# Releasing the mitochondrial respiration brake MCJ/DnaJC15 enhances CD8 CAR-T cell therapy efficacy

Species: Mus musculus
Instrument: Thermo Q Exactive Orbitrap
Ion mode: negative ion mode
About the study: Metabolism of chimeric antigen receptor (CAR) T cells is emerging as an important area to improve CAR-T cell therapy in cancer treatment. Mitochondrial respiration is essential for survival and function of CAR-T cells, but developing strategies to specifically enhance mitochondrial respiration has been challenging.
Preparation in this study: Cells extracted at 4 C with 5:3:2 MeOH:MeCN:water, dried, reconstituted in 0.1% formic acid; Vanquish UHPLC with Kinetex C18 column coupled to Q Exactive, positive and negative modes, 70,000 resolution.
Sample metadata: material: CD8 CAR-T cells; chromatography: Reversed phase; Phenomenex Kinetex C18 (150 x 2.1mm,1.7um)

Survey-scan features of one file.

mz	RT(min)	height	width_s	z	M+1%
210.950	0.93	1.1e5	3	-	-
190.859	0.93	8.1e4	5	-	-
224.978	0.93	5.2e4	3	-	-
244.972	0.93	5.1e4	3	-	-
192.993	0.93	4.9e5	2	1	5
207.009	0.93	3.5e5	3	1	5
200.965	0.93	2.9e5	3	-	-
221.025	0.93	1.9e5	3	1	10
106.993	0.93	1.5e5	3	-	-
122.988	0.93	1.3e5	2	-	-
217.003	0.93	1.3e5	11	-	-
295.080	0.93	1.1e5	3	-	-
256.955	0.93	8.6e4	3	-	-
206.973	0.93	7.0e4	2	-	-
129.879	0.93	6.8e4	5	-	-
116.035	0.93	6.7e4	57	-	-
103.040	0.94	2.9e5	5	-	-
165.837	0.94	1.9e5	2	-	-
129.019	0.94	8.5e4	4	-	-
137.004	0.94	8.4e4	3	-	-
229.960	0.94	7.1e4	4	-	-
220.960	0.94	4.2e5	20	-	-
163.840	0.94	2.0e5	5	-	-
378.134	0.94	9.9e4	2	-	-
270.971	0.94	6.2e4	4	-	-
134.988	0.94	5.1e4	3	-	-
187.010	0.94	5.1e4	14	-	-
130.965	0.95	1.1e5	15	-	-
288.948	0.95	5.0e4	13	-	-
78.919	0.95	3.1e5	4	-	-
173.869	0.95	6.7e4	5	-	-
129.976	0.96	5.6e4	7	-	-
131.035	0.96	1.3e5	3	-	-
161.937	0.96	8.7e4	16	-	-
176.950	0.97	1.5e5	19	-	-
113.036	0.97	9.2e4	53	-	-
176.970	0.97	1.8e5	18	1	7
121.030	0.97	1.8e5	10	1	9
140.012	0.97	1.7e5	4	-	-
222.956	0.97	1.7e5	19	-	-
323.029	0.97	7.6e4	9	-	-
259.022	0.97	6.3e4	16	-	-
257.925	0.97	5.4e4	7	-	-
127.040	0.98	1.6e5	2	-	-
83.050	0.98	6.1e4	2	-	-
233.007	0.98	5.2e4	3	-	-
96.970	0.98	3.5e5	1	-	-
115.040	0.99	6.0e5	2	1	5
141.017	0.99	4.0e5	4	-	-
267.074	0.99	1.6e5	2	1	12
238.969	0.99	6.3e4	17	-	-
157.051	1.00	5.6e4	6	-	-
333.092	1.00	5.1e4	2	-	-
187.061	1.00	8.1e4	4	-	-
110.985	1.00	5.5e4	9	-	-
218.103	1.01	3.4e5	2	1	9
126.965	1.02	4.1e5	3	-	-
78.919	1.02	2.9e5	2	-	-
145.051	1.02	3.4e5	2	1	7
78.959	1.02	2.5e5	2	-	-
141.017	1.02	4.1e5	3	-	-
232.065	1.02	2.0e5	2	1	9
112.986	1.03	5.3e5	20	-	-
328.045	1.04	3.2e5	2	1	11
99.020	1.04	6.1e4	61	-	-
75.009	1.04	2.2e5	5	-	-
78.959	1.05	3.8e5	2	-	-
78.919	1.05	2.7e5	1	-	-
176.936	1.06	1.0e5	2	-	-
80.917	1.06	3.0e5	3	-	-
116.929	1.06	5.5e5	9	-	-
238.892	1.06	6.7e4	7	-	-
155.903	1.06	5.9e4	13	-	-
154.905	1.06	5.2e4	13	-	-
177.968	1.07	4.9e5	3	-	-
158.082	1.07	5.3e4	3	-	-
346.056	1.07	1.0e5	14	1	14
201.077	1.07	6.8e4	6	-	-
198.895	1.07	5.5e4	16	-	-
199.893	1.08	1.0e5	5	-	-
219.563	1.08	6.6e4	2	2	29
78.959	1.08	5.1e5	2	-	-
129.056	1.08	3.2e5	6	1	6
267.880	1.08	5.2e4	9	-	-
164.957	1.09	2.5e5	5	-	-
140.012	1.09	1.9e5	6	-	-
126.965	1.09	4.1e5	2	-	-
120.032	1.09	1.5e5	6	-	-
165.019	1.10	5.0e5	5	1	11
121.030	1.10	1.6e5	4	-	-
196.976	1.10	5.7e4	11	-	-
141.017	1.10	4.8e5	3	-	-
194.947	1.10	2.1e5	3	-	-
159.066	1.10	1.9e5	3	1	11
78.959	1.11	5.4e5	1	-	-
212.910	1.11	9.8e4	21	-	-
133.014	1.11	9.5e4	17	-	-
219.087	1.11	5.4e4	3	-	-
83.025	1.11	4.8e5	20	-	-
75.009	1.11	1.8e5	2	-	-
74.025	1.11	1.4e5	11	-	-
213.908	1.11	1.0e5	23	-	-
131.071	1.11	9.3e4	9	-	-
109.041	1.11	8.8e4	31	-	-
92.025	1.11	5.7e4	58	-	-
199.007	1.12	8.5e4	2	-	-
140.012	1.12	2.0e5	4	-	-
164.957	1.13	2.5e5	7	-	-
178.051	1.13	1.1e5	2	-	-
126.965	1.13	4.0e5	1	-	-
379.097	1.14	1.1e5	3	-	-
174.947	1.14	1.1e5	25	-	-
314.905	1.14	7.8e4	21	-	-
78.919	1.15	2.9e5	3	-	-
194.947	1.15	2.2e5	6	-	-
176.950	1.15	8.5e4	28	-	-
75.009	1.15	2.1e5	4	-	-
171.066	1.15	1.5e5	4	1	10
176.936	1.15	1.9e5	19	-	-
141.017	1.16	5.0e5	7	-	-
198.918	1.16	8.3e4	25	-	-
140.012	1.17	1.6e5	3	-	-
121.030	1.17	1.2e5	4	-	-
83.050	1.18	4.0e5	2	1	5
196.895	1.18	1.3e5	15	-	-
126.965	1.19	4.0e5	4	-	-
165.019	1.19	2.7e5	10	-	-
216.928	1.19	1.9e5	27	-	-
74.025	1.19	1.5e5	3	-	-
194.906	1.19	1.1e5	10	-	-
336.887	1.19	6.5e4	27	-	-
89.024	1.20	1.6e5	8	-	-
80.917	1.21	3.3e5	10	-	-
78.919	1.21	3.0e5	4	-	-
194.947	1.21	2.0e5	12	-	-
120.032	1.21	1.5e5	9	1	7
74.025	1.21	1.5e5	1	-	-
115.051	1.21	1.0e5	32	-	-
86.025	1.21	9.4e4	2	-	-
98.025	1.21	1.9e5	2	-	-
140.012	1.22	1.5e5	2	-	-
88.988	1.22	9.2e4	28	-	-
178.051	1.22	8.6e4	3	-	-
65.015	1.22	6.0e4	51	-	-
178.973	1.23	9.1e4	34	-	-
126.965	1.23	3.9e5	1	-	-
207.066	1.23	6.0e4	3	-	-
116.929	1.24	5.9e5	7	-	-
141.017	1.24	5.4e5	2	-	-
75.009	1.24	2.1e5	2	-	-
115.040	1.24	1.2e5	3	1	8
103.004	1.24	1.0e5	36	-	-
141.017	1.25	5.0e5	1	-	-
164.957	1.25	2.2e5	5	-	-
121.030	1.25	1.2e5	3	-	-
171.066	1.26	1.3e5	3	1	10
111.009	1.26	1.2e5	3	-	-
235.974	1.27	5.6e5	2	-	-
141.017	1.28	5.2e5	2	-	-
173.082	1.28	3.6e5	3	1	7
78.919	1.28	2.9e5	5	-	-
98.025	1.28	2.0e5	8	-	-
121.030	1.28	1.3e5	2	1	10
147.045	1.28	7.8e4	3	-	-
232.059	1.28	7.2e4	3	-	-
172.098	1.29	2.3e5	3	1	8
86.025	1.29	1.0e5	26	-	-
126.965	1.29	4.0e5	4	-	-
83.025	1.30	5.0e5	11	-	-
235.974	1.30	5.5e5	1	-	-
115.051	1.30	1.0e5	31	-	-
141.017	1.31	5.1e5	1	-	-
131.071	1.31	6.6e4	3	-	-
80.917	1.31	3.0e5	7	-	-
141.017	1.32	5.5e5	5	-	-
83.025	1.32	4.5e5	8	-	-
89.024	1.32	1.5e5	5	-	-
126.965	1.33	4.2e5	2	-	-
120.032	1.33	1.5e5	3	-	-
75.009	1.34	2.0e5	2	-	-
74.025	1.34	1.4e5	2	-	-
165.019	1.35	2.7e5	4	-	-
74.025	1.37	1.7e5	2	-	-
161.046	1.37	1.2e5	8	-	-
115.040	1.37	1.2e5	8	1	8
97.041	1.37	7.8e4	57	-	-
96.960	1.37	1.5e5	5	-	-
112.986	1.38	3.5e5	6	-	-
98.025	1.38	2.0e5	5	-	-
78.919	1.39	2.9e5	4	-	-
75.009	1.39	2.1e5	4	-	-
164.957	1.39	1.8e5	15	-	-
74.025	1.39	1.5e5	1	-	-
89.024	1.39	1.5e5	2	-	-
126.965	1.40	4.3e5	8	-	-
120.032	1.40	1.6e5	6	-	-
80.917	1.40	3.2e5	3	-	-
74.025	1.42	1.4e5	2	-	-
96.960	1.43	1.3e5	2	-	-
194.906	1.44	1.3e5	31	-	-
141.017	1.44	5.6e5	5	-	-
78.919	1.45	2.7e5	2	-	-
235.974	1.46	5.0e5	2	-	-
98.025	1.47	1.9e5	4	-	-
72.009	1.47	6.4e4	60	-	-
78.959	1.47	3.4e5	5	-	-
74.025	1.47	1.4e5	3	-	-
141.017	1.48	5.6e5	4	-	-
165.019	1.48	2.6e5	10	-	-
78.919	1.48	2.7e5	4	-	-
161.046	1.48	1.1e5	3	1	10
83.025	1.49	4.1e5	7	-	-
126.965	1.50	4.0e5	2	-	-
120.032	1.50	1.4e5	2	-	-
307.112	1.51	3.8e5	4	1	17
84.991	1.51	1.1e5	26	-	-
78.919	1.54	2.8e5	1	-	-
74.025	1.54	1.8e5	3	-	-
126.965	1.54	4.1e5	1	-	-
80.917	1.54	3.0e5	7	-	-
78.959	1.55	2.9e5	2	-	-
121.030	1.55	1.3e5	4	-	-
161.046	1.55	1.1e5	8	-	-
221.082	1.55	6.5e4	4	1	15
126.965	1.56	4.1e5	9	-	-
80.917	1.57	3.0e5	7	-	-
75.009	1.58	1.9e5	3	-	-
89.024	1.59	1.5e5	12	-	-
120.032	1.60	1.4e5	2	-	-
165.019	1.61	2.2e5	2	-	-
98.025	1.61	1.9e5	6	-	-
121.030	1.62	1.1e5	1	-	-
120.032	1.63	1.4e5	2	-	-
116.972	1.63	6.0e4	17	-	-
187.098	1.64	6.3e5	2	1	10
99.006	1.64	5.5e4	31	-	-
112.986	1.65	4.0e5	12	-	-
89.024	1.65	1.5e5	3	-	-
121.030	1.65	1.4e5	4	-	-
113.036	1.65	7.4e4	9	-	-
179.014	1.65	6.9e4	8	-	-
141.017	1.65	5.6e5	1	-	-
74.025	1.66	1.4e5	3	-	-
80.917	1.67	2.9e5	3	-	-
78.959	1.69	1.3e5	4	-	-
89.024	1.70	1.5e5	3	-	-
141.017	1.71	5.4e5	1	-	-
213.077	1.72	1.3e5	3	-	-
784.150	1.72	1.1e5	1	-	-
83.025	1.73	4.2e5	13	-	-
146.966	1.73	1.2e5	13	-	-
199.007	1.73	5.3e4	1	-	-
127.040	1.73	2.7e5	2	1	6
260.096	1.73	2.5e5	2	-	-
134.047	1.73	2.0e5	2	-	-
245.103	1.73	1.5e5	4	1	16
182.046	1.73	5.3e4	1	-	-
86.025	1.74	9.5e4	9	-	-
306.094	1.74	8.2e4	1	-	-
320.110	1.74	6.1e4	1	-	-
240.101	1.74	1.6e5	1	-	-
157.051	1.74	1.1e5	2	-	-
296.066	1.74	9.3e4	1	-	-
250.130	1.74	8.8e4	1	-	-
242.098	1.74	5.6e4	1	-	-
355.073	1.74	2.9e5	1	-	-
164.072	1.74	5.2e4	3	-	-
199.061	1.74	5.0e4	4	-	-
235.974	1.75	4.5e5	6	-	-
111.009	1.75	4.0e5	2	1	6
229.108	1.75	3.9e5	4	1	13
171.066	1.75	2.4e5	4	-	-
351.102	1.75	1.8e5	1	-	-
229.135	1.75	1.2e5	1	-	-
236.093	1.75	9.2e4	1	-	-
241.085	1.75	7.8e4	1	-	-
137.024	1.75	6.8e4	1	-	-
196.025	1.75	2.3e5	1	-	-
217.003	1.75	2.1e5	8	-	-
179.035	1.75	2.0e5	1	-	-
526.165	1.75	1.9e5	1	1	24
188.972	1.75	1.7e5	6	-	-
237.077	1.75	1.5e5	2	-	-
271.070	1.75	1.4e5	1	-	-
239.092	1.75	1.1e5	4	-	-
254.101	1.75	6.7e4	1	-	-
187.098	1.76	5.9e5	4	-	-
247.119	1.76	3.3e5	2	1	8
175.098	1.76	2.2e5	2	-	-
215.002	1.76	9.5e4	1	-	-
345.119	1.76	5.0e4	2	-	-
185.028	1.76	6.0e5	1	-	-
143.071	1.76	1.7e5	8	-	-
277.129	1.76	1.4e5	9	-	-
283.082	1.76	1.3e5	2	-	-
106.041	1.76	1.1e5	4	-	-
513.155	1.76	8.4e4	1	-	-
109.041	1.76	8.3e4	29	-	-
281.103	1.76	5.4e4	2	-	-
273.128	1.77	4.2e5	1	-	-
145.087	1.77	3.9e5	3	-	-
188.952	1.77	1.6e5	1	-	-
200.020	1.77	1.5e5	1	-	-
508.122	1.77	1.3e5	1	1	28
190.949	1.77	1.1e5	1	-	-
255.114	1.77	9.3e4	3	-	-
137.036	1.77	9.0e4	2	-	-
171.048	1.77	8.3e4	4	-	-
311.114	1.77	6.6e4	3	-	-
199.025	1.77	6.2e4	1	-	-
180.046	1.77	6.1e4	1	-	-
240.124	1.77	5.1e4	1	-	-
219.124	1.77	2.9e5	2	-	-
217.054	1.77	6.5e4	1	-	-
341.124	1.77	6.2e4	3	-	-
371.059	1.78	5.5e5	2	1	26
199.098	1.78	4.8e5	3	1	12
182.010	1.78	4.4e5	2	-	-
217.108	1.78	4.1e5	4	-	-
178.067	1.78	4.0e5	2	-	-
187.007	1.78	1.5e5	2	-	-
155.108	1.78	1.2e5	3	-	-
357.141	1.78	1.2e5	2	-	-
267.091	1.78	1.2e5	1	-	-
375.031	1.78	9.4e4	1	-	-
281.060	1.78	9.2e4	1	-	-
360.239	1.78	8.4e4	1	-	-
433.017	1.78	1.7e5	2	-	-
296.045	1.78	1.3e5	2	-	-
421.036	1.78	9.4e4	1	-	-
325.129	1.78	8.5e4	3	-	-
396.087	1.78	6.7e4	1	-	-
385.150	1.78	6.5e4	3	-	-
489.198	1.78	5.3e4	2	-	-
193.052	1.79	4.6e5	2	-	-
401.079	1.79	3.9e5	2	1	16
197.155	1.79	3.2e5	2	-	-
194.045	1.79	2.0e5	2	-	-
371.157	1.79	1.2e5	2	-	-
74.007	1.79	1.2e5	1	-	-
143.108	1.79	1.0e5	4	-	-
667.190	1.79	9.1e4	1	-	-
415.094	1.79	8.8e4	1	-	-
369.156	1.79	8.5e4	6	-	-
307.119	1.79	6.8e4	2	-	-
483.170	1.79	3.5e5	2	1	23
127.040	1.79	2.4e5	10	-	-
197.082	1.79	2.0e5	9	-	-
200.129	1.79	1.6e5	2	-	-
399.166	1.79	1.1e5	3	-	-
383.171	1.79	9.4e4	3	-	-
355.140	1.79	8.8e4	3	-	-
385.173	1.79	8.7e4	2	-	-
418.069	1.79	8.6e4	1	-	-
209.095	1.79	8.4e4	1	-	-
154.087	1.79	7.8e4	2	-	-
429.177	1.79	6.8e4	4	-	-
459.187	1.79	5.7e4	3	-	-
119.035	1.79	5.2e4	41	-	-
201.077	1.79	4.7e5	4	-	-
185.075	1.79	4.2e5	2	-	-
255.124	1.79	3.6e5	7	1	18
341.161	1.79	3.5e5	2	1	15
275.150	1.79	3.2e5	7	1	21
192.083	1.79	3.1e5	2	-	-
295.123	1.79	2.0e5	2	-	-
263.114	1.79	1.8e5	3	-	-
573.176	1.79	1.5e5	1	-	-
236.096	1.79	1.4e5	2	-	-
199.090	1.79	1.1e5	1	-	-
125.097	1.79	1.0e5	2	-	-
357.239	1.79	9.3e4	1	-	-
413.182	1.79	8.8e4	5	-	-
205.144	1.79	8.8e4	1	-	-
193.090	1.79	8.6e4	3	-	-
473.203	1.79	8.1e4	4	-	-
415.161	1.79	6.9e4	3	-	-
150.056	1.79	5.9e4	3	-	-
443.192	1.79	5.8e4	6	-	-
269.212	1.79	5.5e4	5	-	-
218.112	1.79	5.3e4	2	-	-
183.103	1.80	5.9e5	3	1	12
514.284	1.80	2.8e5	2	-	-
234.064	1.80	2.1e5	2	-	-
218.986	1.80	1.5e5	2	-	-
262.976	1.80	9.1e4	2	-	-
83.050	1.80	8.5e4	3	-	-
217.145	1.80	7.5e4	4	-	-
291.109	1.80	7.5e4	3	-	-
210.041	1.80	7.0e4	2	-	-
277.108	1.80	5.7e4	2	-	-
335.135	1.80	5.7e4	2	-	-
491.250	1.80	5.4e4	2	-	-
545.260	1.80	5.0e4	2	-	-
231.124	1.80	3.7e5	2	1	16
129.129	1.80	3.2e5	2	-	-
273.171	1.80	2.6e5	2	-	-
247.072	1.80	2.1e5	2	-	-
101.061	1.80	1.6e5	5	-	-
483.152	1.80	1.6e5	2	-	-
